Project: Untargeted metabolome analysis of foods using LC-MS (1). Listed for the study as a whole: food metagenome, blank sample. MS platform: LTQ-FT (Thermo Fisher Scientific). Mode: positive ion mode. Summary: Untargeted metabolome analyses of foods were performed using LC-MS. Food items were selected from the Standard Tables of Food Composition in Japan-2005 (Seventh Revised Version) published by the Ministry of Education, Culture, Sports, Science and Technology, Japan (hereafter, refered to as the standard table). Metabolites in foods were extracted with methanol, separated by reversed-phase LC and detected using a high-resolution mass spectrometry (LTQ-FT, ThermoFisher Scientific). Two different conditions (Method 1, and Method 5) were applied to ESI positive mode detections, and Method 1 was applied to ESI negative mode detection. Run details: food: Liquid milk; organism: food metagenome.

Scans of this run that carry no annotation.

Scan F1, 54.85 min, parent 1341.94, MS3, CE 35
• [451.277,180]
• [482.381,127]
• [519.381,67]
• [678.399,94]
• [692.837,358]
• [944.046,737]
• [949.229,748]
• [986.942,128]
• [1033.786,154]
• [1093.767,295]
• [1108.718,292]
• [1138.438,128]
• [1169.751,291]
• [1195.455,999]
• [1231.847,271]
• [1232.773,249]
• [1234.958,95]
• [1245.960,121]
• [1279.337,84]
• [1306.912,68]

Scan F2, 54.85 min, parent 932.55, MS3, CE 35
• [388.770,121]
• [439.207,369]
• [673.122,161]
• [736.813,227]
• [803.355,90]
• [825.708,94]
• [840.339,805]
• [867.991,136]
• [869.080,61]
• [894.794,999]

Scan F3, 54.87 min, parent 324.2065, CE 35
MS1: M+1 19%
• [268.134,999]

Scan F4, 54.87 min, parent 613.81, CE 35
• [440.923,165]
• [449.367,277]
• [546.917,999]
• [565.216,832]

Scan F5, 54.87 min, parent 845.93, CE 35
• [522.079,179]
• [590.723,111]
• [597.788,49]
• [616.765,116]
• [667.642,112]
• [668.513,72]
• [677.894,724]
• [704.942,475]
• [729.644,300]
• [771.635,838]
• [774.931,300]
• [802.080,512]
• [803.171,999]
• [804.336,361]
• [836.880,95]

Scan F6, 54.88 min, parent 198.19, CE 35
• [68.933,248]
• [73.977,59]
• [78.973,290]
• [81.015,314]
• [82.961,557]
• [93.000,166]
• [95.023,479]
• [96.957,999]
• [107.007,622]
• [108.866,120]
• [111.073,114]
• [114.148,74]
• [121.062,549]
• [125.128,397]
• [128.113,251]
• [156.909,102]
• [163.198,262]

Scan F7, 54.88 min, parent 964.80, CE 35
• [391.167,137]
• [441.284,68]
• [577.344,87]
• [711.274,111]
• [742.863,41]
• [763.756,470]
• [792.537,320]
• [830.033,94]
• [866.540,66]
• [867.428,385]
• [875.139,661]
• [900.578,173]
• [903.221,542]
• [908.589,176]
• [925.215,243]
• [933.086,979]
• [935.106,197]
• [944.510,420]
• [945.276,521]
• [947.471,55]
• [949.061,999]
• [951.887,66]

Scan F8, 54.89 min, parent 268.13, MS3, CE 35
• [212.123,999]
• [252.100,84]

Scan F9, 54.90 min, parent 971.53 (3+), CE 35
• [576.559,62]
• [731.100,66]
• [859.986,140]
• [860.775,58]
• [880.034,83]
• [894.377,146]
• [908.846,53]
• [932.003,566]
• [941.395,228]
• [997.983,99]
• [1029.530,100]
• [1030.603,78]
• [1085.078,120]
• [1099.286,75]
• [1151.756,81]
• [1152.857,80]
• [1235.638,264]
• [1274.281,70]
• [1340.302,59]
• [1341.057,587]
• [1397.463,108]
• [1758.797,56]
• [1896.601,56]
• [1899.629,104]
• [1957.261,139]
• [1962.290,75]
• [1967.536,91]
• [1969.255,85]
• [1977.871,58]
• [1979.680,999]
• [1982.083,59]
• [1985.755,496]
• [1989.432,78]
• [1990.695,73]
• [1995.002,178]
• [1999.567,102]

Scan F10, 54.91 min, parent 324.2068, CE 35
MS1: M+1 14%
• [268.171,999]

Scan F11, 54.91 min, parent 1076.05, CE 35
• [725.843,227]
• [735.692,342]
• [754.359,92]
• [771.854,281]
• [779.994,329]
• [893.588,128]
• [897.948,141]
• [956.651,69]
• [967.142,64]
• [992.564,63]
• [999.113,51]
• [1009.690,93]
• [1035.012,799]
• [1051.290,999]
• [1054.991,558]

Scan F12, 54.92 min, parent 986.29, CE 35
• [263.024,190]
• [328.327,75]
• [355.036,65]
• [582.842,195]
• [585.932,90]
• [625.177,147]
• [653.788,240]
• [702.744,65]
• [719.997,255]
• [722.627,90]
• [725.321,341]
• [742.724,76]
• [754.201,170]
• [776.744,82]
• [813.748,470]
• [855.782,139]
• [864.718,276]
• [881.954,168]
• [883.192,75]
• [898.344,221]
• [900.148,470]
• [901.645,583]
• [903.600,79]
• [904.620,264]
• [938.517,269]
• [943.003,250]
• [945.630,289]
• [952.344,999]
• [954.527,146]
• [957.730,87]
• [959.188,307]
• [959.808,155]
• [963.190,208]
• [966.989,92]
• [968.600,62]
• [969.517,744]

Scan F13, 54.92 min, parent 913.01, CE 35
• [518.122,63]
• [619.867,63]
• [654.464,278]
• [681.991,529]
• [717.849,47]
• [737.161,90]
• [760.709,67]
• [773.260,123]
• [789.139,197]
• [790.936,116]
• [829.326,47]
• [864.252,55]
• [874.024,999]
• [875.319,59]
• [881.058,267]
• [894.964,212]
• [895.650,50]
• [908.910,157]

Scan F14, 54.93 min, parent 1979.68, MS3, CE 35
• [1798.413,437]
• [1815.868,145]
• [1892.799,303]
• [1906.833,999]
• [1909.030,244]
• [1910.361,91]
• [1915.958,79]
• [1917.693,116]
• [1926.446,58]
• [1929.235,91]
• [1933.270,109]
• [1935.696,200]
• [1937.033,193]
• [1938.199,72]
• [1939.995,733]
• [1943.616,65]
• [1945.464,314]
• [1947.037,95]
• [1948.442,329]
• [1952.365,64]
• [1956.219,90]
• [1957.568,116]
• [1958.511,58]
• [1959.673,67]
• [1960.983,215]
• [1962.209,895]
• [1963.095,82]
• [1964.170,610]
• [1964.997,71]
• [1967.281,287]
• [1968.817,212]
• [1970.594,566]
• [1973.167,64]
• [1973.922,72]
• [1974.934,59]
• [1976.421,419]

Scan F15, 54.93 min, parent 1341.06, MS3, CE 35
• [513.344,99]
• [523.414,246]
• [783.449,151]
• [787.367,104]
• [801.518,136]
• [898.547,119]
• [916.349,262]
• [1011.360,528]
• [1021.631,91]
• [1029.886,73]
• [1036.974,189]
• [1085.498,81]
• [1150.924,104]
• [1153.863,321]
• [1202.607,221]
• [1230.756,127]
• [1313.992,186]
• [1318.397,138]
• [1320.738,333]
• [1321.398,999]
• [1326.914,711]

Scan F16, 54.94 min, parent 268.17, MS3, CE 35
• [212.048,999]
• [252.246,71]

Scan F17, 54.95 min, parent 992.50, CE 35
• [365.418,70]
• [420.256,247]
• [502.544,154]
• [607.629,70]
• [668.725,68]
• [706.493,115]
• [719.618,43]
• [744.687,87]
• [746.536,107]
• [747.421,45]
• [771.875,117]
• [786.142,137]
• [858.858,142]
• [882.805,389]
• [884.375,329]
• [888.308,261]
• [897.794,96]
• [914.690,307]
• [918.595,144]
• [922.451,162]
• [923.699,73]
• [936.252,222]
• [939.964,80]
• [940.616,120]
• [941.504,183]
• [953.975,999]
• [960.592,370]
• [967.057,294]
• [970.752,152]
• [972.683,757]
• [973.388,328]
• [974.463,150]

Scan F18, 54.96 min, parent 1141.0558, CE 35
• [504.283,82]
• [734.578,92]
• [735.188,455]
• [845.241,471]
• [1020.060,290]
• [1035.789,135]
• [1072.949,189]
• [1094.870,999]
• [1096.034,92]

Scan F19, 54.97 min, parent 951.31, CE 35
• [342.317,169]
• [420.717,188]
• [521.205,198]
• [595.295,126]
• [655.843,426]
• [658.558,565]
• [664.532,605]
• [671.545,444]
• [690.370,445]
• [730.585,311]
• [731.552,592]
• [742.369,194]
• [752.139,77]
• [809.263,199]
• [846.040,558]
• [855.665,455]
• [858.350,174]
• [862.692,493]
• [864.422,164]
• [868.120,999]
• [872.114,118]
• [885.798,285]
• [886.424,132]
• [887.083,244]
• [898.577,69]
• [915.560,133]
• [927.500,947]
• [933.704,230]

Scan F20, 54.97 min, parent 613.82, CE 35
• [283.284,332]
• [355.234,867]
• [362.297,189]
• [372.381,460]
• [453.269,482]
• [457.262,499]
• [538.788,336]
• [567.242,207]
• [577.560,324]
• [596.442,999]

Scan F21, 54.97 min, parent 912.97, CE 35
• [365.052,222]
• [636.677,158]
• [686.312,572]
• [776.408,689]
• [874.966,999]

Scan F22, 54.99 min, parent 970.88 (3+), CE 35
• [931.503,71]
• [1340.311,55]
• [1790.323,57]
• [1868.927,142]
• [1890.428,92]
• [1926.141,42]
• [1929.286,110]
• [1931.979,157]
• [1949.250,85]
• [1965.928,66]
• [1966.989,71]
• [1970.286,327]
• [1972.795,410]
• [1976.692,74]
• [1978.292,524]
• [1980.260,56]
• [1982.734,184]
• [1988.014,86]
• [1990.297,999]
• [1990.927,316]
• [1993.582,182]
• [1995.453,74]
• [1997.323,158]
• [1999.350,243]

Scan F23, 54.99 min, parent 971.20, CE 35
• [534.461,76]
• [548.177,211]
• [576.553,771]
• [625.526,56]
• [633.068,278]
• [656.721,214]
• [685.450,58]
• [730.937,66]
• [742.475,40]
• [745.220,111]
• [824.251,78]
• [843.659,60]
• [858.195,147]
• [860.258,163]
• [879.738,122]
• [880.452,213]
• [883.065,55]
• [892.210,69]
• [894.315,259]
• [895.641,111]
• [898.888,166]
• [908.322,41]
• [916.246,176]
• [917.532,48]
• [922.517,112]
• [931.721,999]
• [932.946,573]
• [940.975,429]
• [941.611,186]
• [957.487,147]

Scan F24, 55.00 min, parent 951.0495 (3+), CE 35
• [852.717,63]
• [887.503,146]
• [901.130,129]
• [919.800,80]
• [926.689,64]
• [990.630,71]
• [1007.868,103]
• [1038.750,89]
• [1076.593,100]
• [1077.974,146]
• [1085.740,112]
• [1090.599,165]
• [1162.075,101]
• [1186.688,137]
• [1208.050,69]
• [1220.094,64]
• [1829.701,149]
• [1862.816,79]
• [1881.177,495]
• [1885.327,595]
• [1903.494,174]
• [1917.182,206]
• [1956.459,77]
• [1965.850,527]
• [1970.273,219]
• [1972.716,999]
• [1973.636,154]
• [1978.896,230]
• [1979.740,75]
• [1985.036,118]
• [1988.788,143]
• [1991.581,181]
• [1994.112,92]
• [1995.104,175]
• [1996.881,84]
• [1999.005,345]

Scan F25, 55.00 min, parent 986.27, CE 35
• [633.471,417]
• [731.031,175]
• [731.879,332]
• [743.401,198]
• [756.682,114]
• [771.476,154]
• [782.501,243]
• [788.933,228]
• [869.804,81]
• [872.009,366]
• [873.820,204]
• [875.709,720]
• [888.835,162]
• [898.985,109]
• [901.329,605]
• [942.241,999]
• [943.004,79]
• [946.377,225]
• [948.356,75]
• [966.528,166]

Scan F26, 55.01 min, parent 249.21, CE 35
• [114.844,301]
• [116.977,47]
• [172.882,999]
• [174.952,101]
• [191.001,47]
• [231.061,105]

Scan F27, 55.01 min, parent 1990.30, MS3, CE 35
• [1838.923,172]
• [1852.249,113]
• [1855.897,227]
• [1877.032,92]
• [1894.975,47]
• [1896.733,312]
• [1903.635,116]
• [1906.213,211]
• [1907.641,47]
• [1909.422,200]
• [1914.653,151]
• [1924.463,108]
• [1925.531,100]
• [1929.594,79]
• [1933.643,71]
• [1940.123,104]
• [1948.470,135]
• [1949.387,353]
• [1952.223,678]
• [1955.009,561]
• [1957.316,64]
• [1958.250,380]
• [1960.476,106]
• [1961.625,56]
• [1967.909,100]
• [1972.054,565]
• [1973.941,999]
• [1977.751,272]
• [1978.567,536]
• [1979.613,150]
• [1981.400,411]
• [1982.594,63]
• [1984.827,74]
• [1985.473,132]
• [1986.179,509]
• [1988.280,411]

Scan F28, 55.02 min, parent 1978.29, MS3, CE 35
• [1023.769,50]
• [1829.045,78]
• [1849.477,44]
• [1864.409,428]
• [1871.151,475]
• [1875.414,50]
• [1884.289,69]
• [1886.419,131]
• [1906.813,57]
• [1909.582,51]
• [1912.798,82]
• [1918.707,96]
• [1921.554,50]
• [1922.247,54]
• [1925.963,114]
• [1929.410,65]
• [1931.572,131]
• [1933.468,74]
• [1934.642,157]
• [1936.942,69]
• [1939.245,120]
• [1942.255,80]
• [1945.939,121]
• [1949.390,236]
• [1959.972,49]
• [1961.193,815]
• [1963.099,142]
• [1964.149,102]
• [1965.733,78]
• [1969.737,68]
• [1970.665,51]
• [1971.783,47]
• [1972.781,326]
• [1974.118,999]
• [1975.080,63]
• [1976.146,268]

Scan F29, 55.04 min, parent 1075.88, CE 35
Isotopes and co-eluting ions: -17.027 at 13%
• [310.279,135]
• [585.334,181]
• [641.723,413]
• [748.284,684]
• [863.893,646]
• [895.424,371]
• [915.474,999]
• [934.631,93]
• [973.386,644]
• [1038.237,898]
• [1041.517,224]
• [1056.808,359]
• [1057.999,540]
• [1063.477,78]

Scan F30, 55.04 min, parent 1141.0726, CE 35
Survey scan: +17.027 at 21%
• [512.283,976]
• [620.355,193]
• [643.307,208]
• [898.513,204]
• [988.490,985]
• [999.985,999]
• [1058.520,253]
